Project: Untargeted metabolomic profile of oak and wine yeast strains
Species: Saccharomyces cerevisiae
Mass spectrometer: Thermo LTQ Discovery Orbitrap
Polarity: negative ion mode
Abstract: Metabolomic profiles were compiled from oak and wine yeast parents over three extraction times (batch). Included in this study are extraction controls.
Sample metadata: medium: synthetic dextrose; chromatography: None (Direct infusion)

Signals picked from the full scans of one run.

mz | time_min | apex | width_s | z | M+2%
72.808 | 0.50 | 6.5e4 | 2 | - | -
72.830 | 0.50 | 5.9e4 | 4 | - | -
72.829 | 0.50 | 5.3e4 | 2 | - | -
655.621 | 0.51 | 2.3e5 | 3 | - | -
655.586 | 0.51 | 1.9e5 | 2 | - | -
72.818 | 0.51 | 6.9e4 | 6 | - | -
163.912 | 0.51 | 5.3e4 | 3 | - | -
171.139 | 0.51 | 4.0e4 | 5 | - | -
655.507 | 0.51 | 2.6e5 | 5 | - | -
326.589 | 0.51 | 2.0e5 | 5 | - | -
59.050 | 0.51 | 1.8e5 | 16 | - | -
163.890 | 0.51 | 6.7e4 | 3 | - | -
163.904 | 0.51 | 6.4e4 | 6 | - | -
72.845 | 0.51 | 5.8e4 | 3 | - | -
656.028 | 0.51 | 5.5e4 | 4 | - | -
72.842 | 0.51 | 5.3e4 | 2 | - | -
163.865 | 0.51 | 5.3e4 | 2 | - | -
72.849 | 0.51 | 4.0e4 | 3 | - | -
196.546 | 0.51 | 2.8e4 | 6 | - | -
655.053 | 0.52 | 3.7e5 | 6 | - | -
163.789 | 0.52 | 8.5e4 | 8 | - | -
163.852 | 0.52 | 8.2e4 | 4 | - | -
654.269 | 0.52 | 3.7e4 | 3 | - | -
655.125 | 0.53 | 3.8e5 | 4 | - | -
655.447 | 0.53 | 1.7e5 | 2 | - | -
163.793 | 0.53 | 8.7e4 | 7 | - | -
654.738 | 0.54 | 1.0e5 | 4 | - | -
195.682 | 0.54 | 6.3e4 | 12 | - | -
163.784 | 0.54 | 6.0e4 | 4 | - | -
485.883 | 0.54 | 3.7e4 | 6 | - | -
326.554 | 0.55 | 1.7e5 | 2 | - | -
163.745 | 0.55 | 1.2e5 | 3 | - | -
163.709 | 0.55 | 9.9e4 | 2 | - | -
163.680 | 0.55 | 8.6e4 | 3 | - | -
163.716 | 0.55 | 7.9e4 | 9 | - | -
72.773 | 0.55 | 6.6e4 | 11 | - | -
163.673 | 0.55 | 6.6e4 | 4 | - | -
163.725 | 0.55 | 6.6e4 | 7 | - | -
72.746 | 0.55 | 4.8e4 | 3 | - | -
72.761 | 0.55 | 4.6e4 | 12 | - | -
72.771 | 0.55 | 4.3e4 | 9 | - | -
72.740 | 0.55 | 3.6e4 | 5 | - | -
72.736 | 0.55 | 2.8e4 | 5 | - | -
655.079 | 0.55 | 4.1e5 | 5 | - | -
163.777 | 0.55 | 1.0e5 | 7 | - | -
163.752 | 0.55 | 9.2e4 | 4 | - | -
115.077 | 0.55 | 4.0e4 | 10 | - | -
654.923 | 0.56 | 4.0e5 | 3 | - | -
654.844 | 0.56 | 3.3e5 | 3 | - | -
654.963 | 0.56 | 2.8e5 | 7 | - | -
326.575 | 0.56 | 2.1e5 | 10 | - | -
163.741 | 0.56 | 8.8e4 | 11 | - | -
654.490 | 0.56 | 8.3e4 | 3 | - | -
72.768 | 0.56 | 6.0e4 | 5 | - | -
72.761 | 0.56 | 5.6e4 | 3 | - | -
72.759 | 0.56 | 4.8e4 | 5 | - | -
72.754 | 0.56 | 4.2e4 | 5 | - | -
163.695 | 0.56 | 4.0e4 | 4 | - | -
655.282 | 0.57 | 3.5e5 | 5 | - | -
655.188 | 0.57 | 2.8e5 | 3 | - | -
72.792 | 0.57 | 7.4e4 | 12 | - | -
182.931 | 0.57 | 2.7e4 | 4 | - | -
655.210 | 0.58 | 2.7e5 | 5 | - | -
163.720 | 0.58 | 6.8e4 | 5 | - | -
72.773 | 0.58 | 6.5e4 | 4 | - | -
654.673 | 0.59 | 1.8e5 | 4 | - | -
326.582 | 0.59 | 9.8e4 | 4 | - | -
326.601 | 0.59 | 9.0e4 | 3 | - | -
163.706 | 0.59 | 6.1e4 | 5 | - | -
72.764 | 0.59 | 3.9e4 | 4 | - | -
94.981 | 0.59 | 3.6e4 | 8 | - | -
654.855 | 0.59 | 3.6e5 | 1 | - | -
654.884 | 0.59 | 3.3e5 | 3 | 3 | -
654.811 | 0.59 | 2.1e5 | 3 | - | -
163.737 | 0.59 | 1.2e5 | 4 | - | -
163.729 | 0.59 | 8.7e4 | 5 | - | -
72.769 | 0.59 | 8.5e4 | 3 | - | -
163.713 | 0.59 | 8.5e4 | 5 | - | -
326.543 | 0.59 | 6.2e4 | 5 | - | -
72.765 | 0.59 | 6.2e4 | 7 | - | -
326.595 | 0.59 | 6.0e4 | 3 | - | -
72.755 | 0.59 | 4.8e4 | 6 | - | -
163.684 | 0.59 | 3.6e4 | 3 | - | -
654.642 | 0.60 | 1.3e5 | 3 | - | -
654.449 | 0.60 | 8.0e4 | 2 | - | -
72.778 | 0.60 | 7.0e4 | 10 | - | -
72.780 | 0.60 | 6.9e4 | 6 | - | -
163.701 | 0.60 | 5.6e4 | 2 | - | -
163.687 | 0.60 | 3.2e4 | 7 | - | -
163.866 | 0.62 | 1.2e5 | 3 | - | -
72.828 | 0.62 | 8.6e4 | 3 | - | -
655.567 | 0.63 | 3.2e5 | 3 | - | -
655.480 | 0.63 | 2.1e5 | 5 | - | -
655.750 | 0.63 | 1.2e5 | 3 | - | -
655.672 | 0.63 | 8.6e4 | 3 | - | -
196.398 | 0.63 | 2.9e4 | 4 | - | -
163.843 | 0.64 | 6.5e4 | 3 | - | -
83.014 | 0.64 | 2.8e4 | 9 | - | -
655.647 | 0.64 | 4.6e5 | 2 | - | -
655.458 | 0.64 | 3.3e5 | 3 | - | -
